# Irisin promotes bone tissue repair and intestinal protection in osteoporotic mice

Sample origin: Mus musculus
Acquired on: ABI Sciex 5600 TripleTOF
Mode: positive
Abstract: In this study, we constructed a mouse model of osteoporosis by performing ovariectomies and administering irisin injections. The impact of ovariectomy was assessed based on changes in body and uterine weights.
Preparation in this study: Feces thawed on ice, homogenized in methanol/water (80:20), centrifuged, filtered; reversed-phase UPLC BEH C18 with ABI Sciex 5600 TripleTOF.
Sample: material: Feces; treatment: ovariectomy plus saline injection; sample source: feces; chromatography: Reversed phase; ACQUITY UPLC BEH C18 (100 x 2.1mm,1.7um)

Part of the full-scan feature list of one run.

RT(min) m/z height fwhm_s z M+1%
1.37 200.0378 9.2e5 5 - -
1.38 117.0548 4.8e6 7 - -
1.38 288.2032 4.2e6 9 - -
1.38 81.0341 4.2e6 6 - -
1.38 229.0820 1.2e6 5 - -
1.38 163.1118 1.0e6 25 - -
1.38 207.0800 9.4e5 10 - -
1.39 113.0712 6.0e6 9 - -
1.39 240.1344 4.8e6 6 - -
1.39 537.1692 2.2e6 4 - -
1.39 127.1119 2.1e6 72 - -
1.39 392.2758 1.3e6 5 - -
1.39 137.1326 1.2e6 37 - -
1.39 291.0705 1.1e6 5 - -
1.40 314.2074 8.1e6 7 1 16
1.40 185.0922 6.4e6 15 - -
1.40 233.1134 2.8e6 8 - -
1.40 324.1656 2.6e6 33 - -
1.40 562.2359 2.6e6 6 - -
1.40 291.1917 2.2e6 6 - -
1.40 379.2077 2.1e6 13 - -
1.40 250.0937 2.1e6 5 - -
1.40 146.1651 1.7e6 7 - -
1.40 237.1349 1.7e6 7 - -
1.40 438.1973 1.4e6 14 - -
1.40 253.1065 1.3e6 5 - -
1.40 330.2025 1.2e6 8 - -
1.40 296.1969 1.1e6 10 - -
1.40 244.1660 1.0e6 3 - -
1.40 363.1400 9.0e5 3 - -
1.41 86.0997 6.4e6 6 - -
1.41 156.1131 2.2e6 7 - -
1.41 316.1370 2.1e6 11 - -
1.41 88.1036 1.3e6 13 - -
1.41 198.0874 1.1e6 8 - -
1.41 317.1532 9.4e5 7 - -
1.43 201.1235 9.7e6 13 1 10
1.43 273.1270 1.8e6 11 - -
1.43 75.0321 1.5e6 11 - -
1.43 198.1238 1.4e6 7 - -
